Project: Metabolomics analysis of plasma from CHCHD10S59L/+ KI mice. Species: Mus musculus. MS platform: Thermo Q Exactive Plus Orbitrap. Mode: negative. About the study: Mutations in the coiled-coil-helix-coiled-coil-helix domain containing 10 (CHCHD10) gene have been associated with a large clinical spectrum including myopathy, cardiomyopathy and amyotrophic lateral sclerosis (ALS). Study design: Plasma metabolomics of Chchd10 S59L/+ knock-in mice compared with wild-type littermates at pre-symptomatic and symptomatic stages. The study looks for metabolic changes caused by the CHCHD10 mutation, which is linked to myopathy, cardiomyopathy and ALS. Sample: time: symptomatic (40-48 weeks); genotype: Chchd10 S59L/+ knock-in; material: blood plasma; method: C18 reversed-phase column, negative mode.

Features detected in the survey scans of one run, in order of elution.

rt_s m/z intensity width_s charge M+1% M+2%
834 804.576 1.5e5 7 - - -
834 334.907 1.6e5 10 - - -
835 306.920 2.4e5 19 - - -
835 326.271 4.2e5 3 1 26 -
835 519.151 2.4e5 3 - - -
835 157.086 2.0e5 3 - - -
835 525.168 1.5e5 3 1 29 -
836 451.163 2.7e5 3 1 23 -
836 587.139 1.9e5 4 - - -
836 297.244 5.8e5 3 1 17 -
836 389.193 3.3e5 3 1 30 -
836 383.176 3.6e5 4 - - -
836 321.205 3.1e5 4 1 23 -
836 457.181 1.9e5 3 - - -
836 266.919 1.6e5 10 - - -
837 114.933 7.4e5 2 - - -
837 830.594 1.8e5 11 - - -
837 450.331 1.8e5 5 - - -
838 449.328 5.0e5 4 - - -
839 382.146 2.0e5 6 - - -
839 100.932 6.2e5 2 - - -
839 370.146 2.8e5 4 - - -
839 101.923 2.6e5 4 - - -
839 87.007 1.8e5 8 - - -
840 380.190 3.8e5 3 - - -
840 327.164 3.5e5 10 - - -
840 224.129 3.4e5 3 - - -
840 323.190 3.3e5 3 - - -
840 401.310 3.2e5 2 - - -
840 307.159 3.2e5 4 - - -
840 279.128 3.1e5 4 - - -
840 508.877 3.1e5 4 - - -
840 301.218 2.3e5 2 - - -
840 549.403 2.3e5 3 - - -
840 656.886 2.2e5 19 - - -
840 159.946 2.1e5 7 - - -
840 168.989 1.8e5 18 - - -
840 417.304 1.7e5 3 - - -
840 367.180 1.6e5 2 - - -
840 407.284 1.6e5 5 - - -
840 241.217 1.1e6 2 1 14 -
840 309.175 6.3e5 3 - - -
840 110.975 6.1e5 2 - - -
840 535.386 5.8e5 3 - - -
840 133.923 5.6e5 4 - - -
840 145.923 5.0e5 8 - - -
840 97.930 4.5e5 4 - - -
840 440.889 3.5e5 5 - - -
840 375.275 3.2e5 2 - - -
840 417.341 3.1e5 2 - - -
840 293.180 2.6e5 5 - - -
840 351.149 2.2e5 3 - - -
840 325.169 1.9e5 4 - - -
840 431.320 1.9e5 2 - - -
840 365.247 1.8e5 1 - - -
840 433.336 1.8e5 3 - - -
840 807.220 1.8e5 29 - - -
840 288.937 1.6e5 3 - - -
840 83.929 1.6e5 6 - - -
840 385.315 1.6e5 4 - - -
840 391.289 6.7e5 4 1 30 -
840 61.987 5.0e5 2 - - -
840 309.205 2.3e5 2 - - -
840 190.928 2.2e5 5 - - -
840 89.023 9.5e5 33 - - -
840 134.894 5.8e5 6 - - -
840 339.148 2.9e5 2 - - -
840 327.127 2.8e5 3 - - -
840 576.864 2.8e5 3 - - -
840 225.124 2.7e5 4 - - -
840 149.027 2.2e5 4 - - -
840 159.978 2.0e5 4 - - -
840 379.922 1.7e5 12 - - -
840 420.180 1.7e5 3 - - -
840 71.012 1.7e5 5 - - -
841 511.412 4.1e5 4 - - -
841 256.156 3.5e5 3 - - -
841 171.946 1.9e5 4 - - -
841 737.142 3.9e5 69 - - -
841 489.363 3.0e5 12 - - -
841 325.148 2.0e5 19 - - -
841 854.223 4.1e5 9 1 48 -
841 848.206 4.0e5 6 1 36 -
841 787.239 3.9e5 9 - - -
841 536.388 2.0e5 3 - - -
842 173.925 4.2e5 13 - - -
842 513.970 1.7e5 7 - - -
842 806.218 3.7e5 11 - - -
842 417.263 3.0e5 2 - - -
842 84.989 2.9e5 60 - - -
842 712.231 1.0e6 8 1 37 -
842 719.251 9.5e5 9 - - -
842 571.342 8.0e5 2 1 30 -
842 572.244 4.0e5 4 - - -
842 654.204 3.5e5 8 - - -
842 136.891 3.1e5 2 - - -
842 555.351 2.0e5 8 - - -
842 788.239 1.5e5 7 - - -
843 780.219 7.7e5 8 1 30 17
843 485.396 6.0e5 3 1 33 -
843 614.210 2.6e5 4 - - -
843 142.928 2.3e5 6 - - -
843 574.241 1.9e5 6 - - -
843 132.941 4.5e5 5 - - -
843 668.219 3.0e5 8 - - -
843 585.272 2.9e5 5 - - -
843 599.322 1.8e5 6 - - -
843 584.277 1.0e6 8 - - -
843 664.420 4.1e5 6 - - -
843 299.260 3.8e5 4 - - -
843 655.208 2.3e5 4 - - -
843 514.592 2.1e5 5 - - -
843 662.216 1.9e5 7 - - -
844 217.952 2.0e5 7 - - -
844 646.246 1.6e5 5 - - -
844 640.231 2.1e5 7 - - -
844 271.228 4.7e5 23 - - -
844 736.207 1.6e5 5 1 53 -
845 720.252 2.5e5 8 - - -
845 554.347 6.4e5 8 - - -
845 341.143 6.2e5 3 1 21 -
845 370.146 3.3e5 3 1 36 -
845 572.293 1.8e5 22 - - -
845 215.010 1.8e5 8 - - -
846 89.023 7.9e5 53 - - -
846 428.151 1.5e5 4 - - -
847 285.208 5.1e5 3 1 22 -
847 313.239 4.3e5 3 - - -
848 571.290 5.7e5 22 - - -
848 299.223 3.1e5 2 - - -
848 726.458 2.1e5 5 - - -
848 427.158 4.3e5 2 - - -
848 525.179 2.2e5 2 - - -
848 592.363 1.7e5 10 1 40 -
848 456.162 1.7e5 2 - - -
848 864.508 1.6e5 2 1 43 -
848 531.196 4.8e5 2 1 30 -
848 457.192 3.2e5 3 - - -
848 593.167 2.1e5 2 1 25 -
849 599.184 2.2e5 2 - - -
849 661.155 1.7e5 3 - - -
850 353.249 2.2e5 2 1 27 -
850 403.159 4.8e5 3 - - -
850 501.179 3.1e5 2 1 29 -
850 433.191 4.3e5 2 1 28 -
850 575.184 2.3e5 2 1 25 -
850 569.166 1.8e5 3 - - -
850 439.209 1.0e6 2 1 26 -
850 480.310 4.1e5 3 1 28 -
850 507.196 3.6e5 3 1 32 -
851 299.260 5.1e5 3 1 25 -
851 526.352 4.1e5 11 - - -
852 545.167 5.1e5 5 - - -
852 487.305 2.1e5 2 - - -
852 419.317 7.0e5 3 1 28 -
852 687.159 2.2e5 5 - - -
852 424.156 2.1e5 4 1 36 -
852 681.142 2.0e5 6 - - -
852 477.179 8.5e5 4 1 22 -
852 427.164 4.2e5 4 1 29 -
852 619.171 2.9e5 5 1 37 -
852 581.456 2.4e5 2 1 48 -
852 711.414 2.3e5 2 1 34 -
852 717.431 2.2e5 2 1 47 -
852 393.214 1.9e5 3 1 30 -
852 483.196 1.1e6 3 1 23 -
852 466.167 2.2e5 4 - - -
852 559.474 1.9e5 2 1 33 -
853 649.444 4.1e5 2 1 35 -
853 613.154 3.8e5 5 - - -
853 325.239 3.0e5 2 1 33 -
853 643.426 2.2e5 3 1 58 -
853 785.419 1.6e5 3 1 51 -
853 377.164 1.6e5 4 - - -
853 551.184 6.3e5 4 1 25 -
853 410.195 3.5e5 4 - - -
853 779.402 1.7e5 3 1 48 -
853 429.159 1.5e5 4 - - -
853 331.123 2.0e5 8 - - -
853 408.162 2.7e5 5 - - -
854 546.170 1.6e5 5 - - -
854 469.402 3.3e5 3 1 26 -
854 749.129 1.7e5 5 1 39 -
855 114.933 7.7e5 5 - - -
855 405.302 1.7e5 3 1 36 -
855 354.302 2.8e5 3 1 25 -
856 830.593 2.1e5 24 - - -
856 190.928 1.6e5 14 - - -
856 274.886 1.5e5 11 - - -
857 114.933 8.3e5 4 - - -
857 588.899 5.7e5 13 1 15 -
857 146.960 5.4e5 107 - - -
857 184.915 3.7e5 65 - - -
857 508.877 2.6e5 13 - - -
857 372.902 2.6e5 13 - - -
857 656.886 2.5e5 14 1 17 -
857 802.562 2.0e5 15 - - -
857 429.302 1.6e5 3 1 44 -
857 724.874 1.6e5 13 - - -
857 113.988 5.3e5 6 - - -
